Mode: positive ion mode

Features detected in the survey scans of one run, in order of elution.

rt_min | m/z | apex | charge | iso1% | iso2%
12.72 | 113.967 | 3.9e1 | - | - | -
12.72 | 452.395 | 1.7e1 | - | - | -
12.72 | 101.511 | 1.5e1 | - | - | -
12.73 | 117.959 | 1.9e1 | - | - | -
12.73 | 101.070 | 1.5e1 | - | - | -
12.74 | 473.357 | 4.0e1 | - | - | -
12.74 | 113.017 | 3.2e1 | - | - | -
12.74 | 385.295 | 2.0e1 | - | - | -
12.75 | 140.953 | 1.4e1 | - | - | -
12.76 | 512.423 | 3.2e1 | - | - | -
12.76 | 100.011 | 1.7e1 | - | - | -
12.77 | 184.988 | 4.2e1 | - | - | -
12.78 | 451.366 | 1.8e1 | - | - | -
12.78 | 117.963 | 1.3e1 | - | - | -
12.82 | 385.300 | 3.6e1 | - | - | -
12.82 | 154.969 | 1.8e1 | - | - | -
12.82 | 471.266 | 1.5e1 | - | - | -
12.84 | 394.358 | 1.8e1 | - | - | -
12.84 | 138.981 | 1.2e1 | - | - | -
12.85 | 510.292 | 1.9e1 | - | - | -
12.86 | 567.201 | 1.2e1 | - | - | -
12.88 | 142.994 | 1.6e1 | - | - | -
12.89 | 139.992 | 5.1e1 | - | - | -
12.89 | 363.314 | 3.3e1 | - | - | -
12.90 | 565.213 | 2.8e1 | - | - | -
12.90 | 186.976 | 3.4e1 | - | - | -
12.90 | 546.321 | 1.3e1 | - | - | -
12.91 | 335.263 | 3.6e1 | - | - | -
12.91 | 341.269 | 1.5e1 | - | - | -
12.92 | 140.998 | 2.8e1 | - | - | -
12.92 | 154.971 | 1.3e1 | - | - | -
12.93 | 143.965 | 4.9e1 | - | - | -
12.93 | 385.299 | 4.5e1 | - | - | -
12.93 | 408.372 | 2.4e1 | - | - | -
12.93 | 145.957 | 1.9e1 | - | - | -
12.95 | 363.320 | 2.5e1 | - | - | -
12.96 | 491.283 | 4.4e1 | - | - | -
12.96 | 140.960 | 1.4e1 | - | - | -
12.96 | 364.337 | 2.4e1 | - | - | -
12.96 | 659.381 | 1.6e1 | - | - | -
12.99 | 385.305 | 3.8e1 | - | - | -
12.99 | 113.021 | 2.0e1 | - | - | -
12.99 | 142.998 | 1.3e1 | - | - | -
13.00 | 394.356 | 1.4e1 | - | - | -
13.02 | 363.323 | 2.6e1 | - | - | -
13.02 | 341.276 | 1.6e1 | - | - | -
13.02 | 138.979 | 1.2e1 | - | - | -
13.03 | 141.964 | 5.5e1 | - | - | -
13.03 | 158.968 | 2.5e1 | - | - | -
13.03 | 471.251 | 2.0e1 | - | - | -
13.04 | 115.968 | 2.8e1 | - | - | -
13.04 | 154.968 | 1.5e1 | - | - | -
13.05 | 489.274 | 2.3e1 | - | - | -
13.06 | 184.990 | 5.0e1 | - | - | -
13.06 | 531.405 | 2.8e1 | - | - | -
13.06 | 141.001 | 2.6e1 | - | - | -
13.06 | 895.516 | 1.4e1 | - | - | -
13.07 | 491.285 | 4.5e1 | - | - | -
13.07 | 335.261 | 2.7e1 | - | - | -
13.07 | 115.964 | 2.3e1 | - | - | -
13.07 | 711.473 | 2.1e1 | - | - | -
13.07 | 562.224 | 1.4e1 | - | - | -
13.10 | 531.277 | 3.3e1 | - | - | -
13.10 | 565.216 | 2.6e1 | - | - | -
13.11 | 570.468 | 2.0e1 | - | - | -
13.11 | 457.231 | 1.6e1 | - | - | -
13.11 | 943.520 | 1.5e1 | - | - | -
13.12 | 341.278 | 1.7e1 | - | - | -
13.12 | 890.560 | 1.7e1 | - | - | -
13.12 | 943.542 | 1.6e1 | - | - | -
13.12 | 473.169 | 1.6e1 | - | - | -
13.12 | 302.987 | 1.2e1 | - | - | -
13.13 | 111.521 | 4.8e1 | - | - | -
13.14 | 263.240 | 4.2e1 | - | - | -
13.14 | 492.179 | 1.3e1 | - | - | -
13.15 | 457.241 | 3.2e1 | - | - | -
13.18 | 869.509 | 1.8e1 | - | - | -
13.18 | 245.228 | 1.6e1 | - | - | -
13.18 | 339.286 | 1.5e1 | - | - | -
13.19 | 186.987 | 2.6e1 | - | - | -
13.19 | 493.183 | 2.4e1 | - | - | -
13.21 | 101.073 | 1.7e1 | - | - | -
13.23 | 145.959 | 2.0e1 | - | - | -
13.24 | 143.964 | 4.6e1 | - | - | -
13.24 | 115.970 | 2.6e1 | - | - | -
13.25 | 115.967 | 2.9e1 | - | - | -
13.25 | 138.981 | 1.8e1 | - | - | -
13.25 | 530.174 | 1.5e1 | - | - | -
13.26 | 591.112 | 2.1e1 | - | - | -
13.27 | 263.239 | 6.1e1 | - | - | -
13.27 | 182.965 | 3.0e1 | - | - | -
13.27 | 526.438 | 2.5e1 | - | - | -
13.27 | 313.913 | 1.2e1 | - | - | -
13.28 | 140.998 | 3.1e1 | - | - | -
13.28 | 436.253 | 2.2e1 | - | - | -
13.28 | 243.893 | 3.0e1 | - | - | -
13.28 | 245.232 | 2.0e1 | - | - | -
13.29 | 489.175 | 2.6e1 | - | - | -
13.30 | 139.992 | 6.2e1 | - | - | -
13.30 | 591.096 | 2.7e1 | - | - | -
13.31 | 263.245 | 5.4e1 | - | - | -
13.31 | 137.968 | 1.4e1 | - | - | -
13.31 | 101.073 | 1.3e1 | - | - | -
13.32 | 457.239 | 4.1e1 | - | - | -
13.33 | 140.995 | 3.0e1 | - | - | -
13.34 | 154.972 | 1.3e1 | - | - | -
13.34 | 491.176 | 6.0e1 | - | - | -
13.34 | 145.960 | 1.9e1 | - | - | -
13.35 | 493.173 | 3.0e1 | - | - | -
13.37 | 487.365 | 2.2e1 | - | - | -
13.37 | 101.007 | 1.3e1 | - | - | -
13.38 | 418.251 | 3.4e1 | - | - | -
13.39 | 113.965 | 2.1e1 | - | - | -
13.41 | 101.070 | 2.0e1 | - | - | -
13.44 | 184.989 | 4.2e1 | - | - | -
13.44 | 528.335 | 1.2e1 | - | - | -
13.45 | 291.613 | 2.5e1 | - | - | -
13.45 | 154.970 | 1.6e1 | - | - | -
13.46 | 917.528 | 5.3e1 | - | - | -
13.46 | 1021.454 | 3.4e1 | - | - | -
13.46 | 100.012 | 2.3e1 | - | - | -
13.47 | 313.272 | 3.2e1 | - | - | -
13.47 | 973.451 | 1.9e1 | - | - | -
13.47 | 142.993 | 1.5e1 | - | - | -
13.49 | 448.265 | 6.8e1 | - | - | -
13.49 | 271.100 | 4.2e1 | - | - | -
13.49 | 491.272 | 3.4e1 | - | - | -
13.49 | 947.550 | 2.5e1 | - | - | -
13.49 | 158.961 | 1.3e1 | - | - | -
13.49 | 514.321 | 1.2e1 | - | - | -
13.50 | 336.333 | 2.7e1 | - | - | -
13.50 | 101.069 | 1.8e1 | - | - | -
13.50 | 300.984 | 2.8e1 | - | - | -
13.51 | 578.199 | 4.0e1 | 1 | 48 | -
13.51 | 506.257 | 3.6e1 | - | - | -
13.51 | 115.967 | 2.4e1 | - | - | -
13.51 | 269.104 | 1.9e1 | - | - | -
13.51 | 540.689 | 1.8e1 | - | - | -
13.52 | 484.276 | 4.8e1 | - | - | -
13.52 | 491.283 | 3.6e1 | - | - | -
13.52 | 711.207 | 3.4e1 | - | - | -
13.52 | 473.279 | 3.0e1 | - | - | -
13.52 | 947.523 | 2.2e1 | - | - | -
13.53 | 538.194 | 2.9e1 | - | - | -
13.54 | 141.984 | 2.5e1 | - | - | -
13.55 | 243.890 | 2.3e1 | - | - | -
13.55 | 991.556 | 1.8e1 | - | - | -
13.55 | 641.131 | 1.6e1 | - | - | -
13.55 | 482.406 | 1.6e1 | - | - | -
13.55 | 113.970 | 1.4e1 | - | - | -
13.56 | 511.228 | 4.4e1 | 2 | 51 | -
13.56 | 562.312 | 1.7e1 | - | - | -
13.56 | 512.223 | 2.8e1 | - | - | -
13.57 | 101.011 | 1.4e1 | - | - | -
13.57 | 543.196 | 1.3e1 | - | - | -
13.58 | 418.257 | 1.6e1 | - | - | -
13.59 | 435.254 | 2.6e1 | - | - | -
13.59 | 685.130 | 1.6e1 | - | - | -
13.59 | 780.336 | 1.4e1 | - | - | -
13.59 | 457.237 | 1.2e1 | - | - | -
13.60 | 528.322 | 2.3e1 | - | - | -
13.61 | 140.995 | 3.0e1 | - | - | -
13.61 | 542.192 | 2.7e1 | - | - | -
13.61 | 491.174 | 2.4e1 | - | - | -
13.61 | 291.114 | 2.2e1 | - | - | -
13.61 | 514.311 | 1.5e1 | - | - | -
13.61 | 417.251 | 6.1e1 | - | - | -
13.61 | 473.273 | 3.4e1 | - | - | -
13.61 | 291.609 | 2.7e1 | - | - | -
13.61 | 640.150 | 1.6e1 | - | - | -
13.62 | 313.264 | 4.6e1 | - | - | -
13.62 | 186.983 | 2.3e1 | - | - | -
13.62 | 918.517 | 2.0e1 | - | - | -
13.62 | 100.013 | 1.9e1 | - | - | -
13.62 | 271.596 | 1.9e1 | - | - | -
13.63 | 270.603 | 2.8e1 | - | - | -
13.64 | 484.275 | 4.9e1 | - | - | -
13.65 | 417.244 | 6.9e1 | - | - | -
13.65 | 578.205 | 4.1e1 | - | - | -
13.65 | 540.681 | 2.2e1 | - | - | -
13.66 | 917.523 | 4.4e1 | - | - | -
13.66 | 113.016 | 3.0e1 | - | - | -
13.67 | 1021.465 | 6.1e1 | - | - | -
13.67 | 491.281 | 3.8e1 | - | - | -
13.67 | 277.224 | 3.4e1 | - | - | -
13.67 | 713.204 | 2.6e1 | - | - | -
13.67 | 247.063 | 1.2e1 | - | - | -
13.68 | 537.191 | 5.8e1 | - | - | -
13.68 | 987.522 | 5.1e1 | - | - | -
13.68 | 542.185 | 2.2e1 | - | - | -
13.68 | 808.263 | 1.4e1 | - | - | -
13.69 | 511.234 | 6.4e1 | 2 | 60 | -
13.69 | 512.230 | 4.2e1 | - | - | -
13.69 | 270.599 | 3.4e1 | - | - | -
13.69 | 918.535 | 2.8e1 | - | - | -
13.69 | 291.119 | 2.6e1 | - | - | -
13.69 | 781.829 | 1.2e1 | - | - | -
13.69 | 241.890 | 1.2e1 | - | - | -
13.70 | 528.327 | 3.5e1 | - | - | -
13.70 | 291.613 | 3.3e1 | - | - | -
13.70 | 473.273 | 2.5e1 | - | - | -
13.70 | 101.073 | 2.2e1 | - | - | -
13.71 | 1023.461 | 4.6e1 | 1 | 42 | -
13.71 | 1022.463 | 3.9e1 | - | - | -
13.71 | 973.454 | 2.0e1 | - | - | -
13.71 | 1121.377 | 1.4e1 | - | - | -
13.72 | 536.187 | 4.2e1 | - | - | -
13.72 | 947.531 | 3.5e1 | 1 | 54 | -
13.72 | 538.201 | 3.4e1 | - | - | -
13.72 | 780.326 | 2.4e1 | - | - | -
13.72 | 780.818 | 2.0e1 | - | - | -
13.72 | 782.330 | 1.3e1 | - | - | -
13.72 | 711.205 | 5.3e1 | - | - | -
13.72 | 182.964 | 2.5e1 | - | - | -
13.72 | 512.728 | 2.4e1 | - | - | -
13.72 | 1503.728 | 1.8e1 | 1 | 89 | -
13.72 | 422.387 | 1.4e1 | - | - | -
13.72 | 562.312 | 1.4e1 | - | - | -
13.73 | 917.511 | 5.2e1 | - | - | -
13.73 | 263.245 | 3.1e1 | - | - | -
13.73 | 182.970 | 3.0e1 | - | - | -
13.73 | 988.529 | 2.7e1 | - | - | -
13.73 | 579.209 | 1.7e1 | - | - | -
13.73 | 1020.471 | 1.7e1 | - | - | -
13.74 | 271.098 | 5.8e1 | - | - | -
13.74 | 506.261 | 4.8e1 | - | - | -
13.74 | 790.595 | 1.7e1 | - | - | -
13.75 | 304.979 | 3.9e1 | - | - | -
13.76 | 524.377 | 4.7e1 | - | - | -
13.76 | 291.115 | 1.7e1 | - | - | -
13.77 | 418.249 | 2.2e1 | - | - | -
13.77 | 687.141 | 1.7e1 | - | - | -
13.77 | 709.200 | 1.3e1 | - | - | -
13.78 | 540.206 | 5.5e1 | - | - | -
13.78 | 280.265 | 1.5e1 | - | - | -
13.80 | 578.202 | 3.4e1 | - | - | -
13.81 | 263.244 | 3.4e1 | - | - | -
13.81 | 746.575 | 1.7e1 | - | - | -
13.82 | 112.518 | 2.9e1 | - | - | -
13.82 | 435.264 | 2.2e1 | - | - | -
13.82 | 270.603 | 2.2e1 | - | - | -
13.82 | 790.613 | 1.6e1 | - | - | -
13.83 | 408.368 | 2.0e1 | - | - | -
13.83 | 223.989 | 1.9e1 | - | - | -
13.83 | 438.390 | 1.5e1 | - | - | -
13.83 | 429.317 | 1.3e1 | - | - | -
13.84 | 337.282 | 6.9e1 | - | - | -
13.86 | 313.275 | 2.0e1 | - | - | -
13.86 | 506.274 | 1.8e1 | - | - | -
13.87 | 270.103 | 5.4e1 | - | - | -
13.88 | 112.516 | 2.6e1 | - | - | -
13.88 | 142.996 | 1.5e1 | - | - | -
13.89 | 101.072 | 2.3e1 | - | - | -
13.89 | 117.965 | 1.5e1 | - | - | -
13.89 | 145.957 | 3.1e1 | - | - | -
13.89 | 658.521 | 1.6e1 | - | - | -
13.90 | 143.961 | 5.2e1 | - | - | -
13.92 | 112.520 | 3.1e1 | - | - | -
13.94 | 184.993 | 5.4e1 | - | - | -
13.96 | 143.965 | 5.7e1 | - | - | -
13.96 | 100.012 | 2.4e1 | - | - | -
13.98 | 184.988 | 6.0e1 | - | - | -
13.98 | 245.885 | 2.4e1 | - | - | -
13.99 | 417.244 | 5.5e1 | - | - | -
13.99 | 101.509 | 1.7e1 | - | - | -
14.00 | 101.077 | 1.7e1 | - | - | -
14.03 | 143.961 | 5.4e1 | - | - | -
14.03 | 110.020 | 2.9e1 | - | - | -
14.04 | 245.887 | 2.1e1 | - | - | -
14.05 | 140.999 | 3.6e1 | - | - | -
14.05 | 223.989 | 2.3e1 | - | - | -
14.05 | 751.517 | 1.2e1 | - | - | -
14.06 | 141.988 | 2.7e1 | - | - | -
14.06 | 263.244 | 2.1e1 | - | - | -
14.07 | 243.891 | 4.6e1 | - | - | -
14.07 | 137.969 | 1.3e1 | - | - | -
14.08 | 142.994 | 1.8e1 | - | - | -
14.08 | 138.980 | 1.2e1 | - | - | -
14.09 | 338.288 | 1.5e1 | - | - | -
14.10 | 352.326 | 6.6e1 | - | - | -
14.11 | 142.998 | 1.3e1 | - | - | -
14.11 | 333.155 | 5.5e1 | - | - | -
14.11 | 392.201 | 1.3e1 | - | - | -
14.12 | 139.989 | 4.9e1 | - | - | -
14.12 | 112.518 | 3.2e1 | - | - | -
14.12 | 309.110 | 1.7e1 | - | - | -
14.12 | 353.325 | 1.6e1 | - | - | -
14.12 | 243.224 | 1.3e1 | - | - | -
14.13 | 610.381 | 2.8e1 | - | - | -
14.13 | 746.557 | 1.5e1 | - | - | -
14.15 | 143.966 | 4.4e1 | - | - | -
14.15 | 141.962 | 3.2e1 | - | - | -
14.15 | 115.970 | 2.5e1 | - | - | -
14.16 | 658.522 | 1.9e1 | - | - | -
14.17 | 336.158 | 4.9e1 | - | - | -
14.17 | 241.890 | 1.7e1 | - | - | -
14.17 | 113.967 | 1.4e1 | - | - | -
14.18 | 261.227 | 3.8e1 | - | - | -
14.18 | 235.174 | 2.0e1 | - | - | -
14.20 | 113.017 | 3.4e1 | - | - | -
14.20 | 101.072 | 2.4e1 | - | - | -
14.21 | 101.510 | 1.4e1 | - | - | -
14.22 | 243.888 | 5.4e1 | - | - | -
14.22 | 417.256 | 2.6e1 | - | - | -
14.22 | 733.459 | 2.3e1 | - | - | -
14.24 | 145.956 | 2.9e1 | - | - | -
14.25 | 141.956 | 2.0e1 | - | - | -
14.25 | 101.011 | 1.9e1 | - | - | -
14.25 | 113.964 | 1.6e1 | - | - | -
14.26 | 115.970 | 2.8e1 | - | - | -
14.26 | 138.982 | 1.9e1 | - | - | -
14.26 | 142.991 | 1.7e1 | - | - | -
14.27 | 110.020 | 2.1e1 | - | - | -
14.27 | 384.199 | 1.6e1 | - | - | -
14.27 | 184.989 | 6.7e1 | - | - | -
14.27 | 140.998 | 4.4e1 | - | - | -
14.28 | 337.280 | 3.4e1 | - | - | -
14.28 | 101.506 | 1.4e1 | - | - | -
14.29 | 144.982 | 1.4e1 | - | - | -
14.30 | 145.960 | 3.1e1 | - | - | -
14.30 | 245.884 | 2.5e1 | - | - | -
14.30 | 144.987 | 1.6e1 | - | - | -
14.31 | 143.963 | 6.0e1 | - | - | -
14.31 | 223.995 | 2.3e1 | 1 | 22 | -
14.31 | 117.965 | 1.3e1 | - | - | -
14.32 | 570.471 | 1.5e1 | - | - | -
14.32 | 101.070 | 2.0e1 | - | - | -
14.33 | 613.235 | 2.1e1 | - | - | -
14.34 | 417.249 | 2.6e1 | - | - | -
14.36 | 113.970 | 1.5e1 | - | - | -
14.37 | 186.981 | 2.8e1 | - | - | -
14.37 | 115.970 | 2.6e1 | - | - | -
14.37 | 223.992 | 2.3e1 | - | - | -
14.38 | 100.013 | 2.2e1 | - | - | -
14.38 | 564.547 | 1.4e1 | - | - | -
14.38 | 138.977 | 1.6e1 | - | - | -
14.39 | 536.200 | 1.2e1 | - | - | -
14.40 | 101.074 | 2.2e1 | - | - | -
14.40 | 466.437 | 2.2e1 | - | - | -
14.40 | 578.207 | 2.1e1 | - | - | -
14.41 | 112.519 | 3.3e1 | - | - | -
14.41 | 506.464 | 1.3e1 | - | - | -
14.42 | 184.988 | 6.3e1 | - | - | -
14.43 | 142.993 | 1.7e1 | - | - | -
14.43 | 579.202 | 1.5e1 | - | - | -
14.43 | 543.193 | 1.4e1 | - | - | -
14.43 | 452.394 | 1.4e1 | - | - | -
14.43 | 115.967 | 2.4e1 | - | - | -
14.45 | 367.196 | 2.8e1 | - | - | -
14.45 | 352.328 | 2.2e1 | - | - | -
14.45 | 337.272 | 1.6e1 | - | - | -
14.46 | 965.548 | 3.9e1 | - | - | -
14.47 | 511.240 | 2.9e1 | - | - | -
14.47 | 578.562 | 1.6e1 | - | - | -
14.47 | 113.968 | 1.4e1 | - | - | -
14.47 | 511.733 | 1.4e1 | - | - | -
14.49 | 270.606 | 3.5e1 | - | - | -
14.49 | 536.194 | 2.0e1 | - | - | -
14.49 | 506.261 | 4.7e1 | - | - | -
14.49 | 182.969 | 3.7e1 | - | - | -
14.49 | 482.463 | 1.5e1 | - | - | -
14.49 | 610.621 | 1.2e1 | - | - | -
14.50 | 111.523 | 5.0e1 | - | - | -
14.50 | 540.197 | 4.6e1 | - | - | -
14.50 | 528.339 | 1.4e1 | - | - | -
14.50 | 138.980 | 1.3e1 | - | - | -
14.51 | 537.193 | 2.9e1 | 1 | 45 | -
14.51 | 433.243 | 1.7e1 | - | - | -
14.52 | 687.137 | 2.3e1 | - | - | -
14.52 | 987.526 | 1.8e1 | - | - | -
14.53 | 685.115 | 2.3e1 | - | - | -
14.53 | 613.220 | 1.8e1 | - | - | -
14.53 | 616.576 | 1.5e1 | - | - | -
14.54 | 540.204 | 4.7e1 | - | - | -
14.54 | 502.226 | 2.2e1 | - | - | -
14.54 | 512.227 | 1.8e1 | - | - | -
14.54 | 620.606 | 1.8e1 | - | - | -
14.54 | 543.180 | 1.6e1 | - | - | -
14.54 | 554.573 | 1.5e1 | - | - | -
14.54 | 511.740 | 1.2e1 | - | - | -
14.54 | 639.124 | 3.4e1 | 1 | 57 | -
14.54 | 101.510 | 1.3e1 | - | - | -
14.55 | 511.226 | 2.2e1 | - | - | -
14.55 | 186.985 | 2.2e1 | - | - | -
14.55 | 466.438 | 1.6e1 | - | - | -
14.55 | 520.496 | 1.5e1 | - | - | -
14.56 | 111.522 | 5.6e1 | - | - | -
14.56 | 594.607 | 1.5e1 | - | - | -
14.57 | 613.235 | 1.9e1 | - | - | -
14.57 | 496.486 | 1.3e1 | - | - | -
14.58 | 965.543 | 6.1e1 | - | - | -
14.58 | 508.500 | 1.8e1 | - | - | -
14.58 | 142.989 | 1.5e1 | - | - | -
14.58 | 566.566 | 1.3e1 | - | - | -
14.59 | 540.192 | 5.0e1 | - | - | -
14.59 | 312.262 | 4.2e1 | - | - | -
14.59 | 241.883 | 1.4e1 | - | - | -
14.60 | 113.016 | 2.8e1 | - | - | -
14.60 | 165.994 | 1.3e1 | - | - | -
14.60 | 143.965 | 5.6e1 | - | - | -
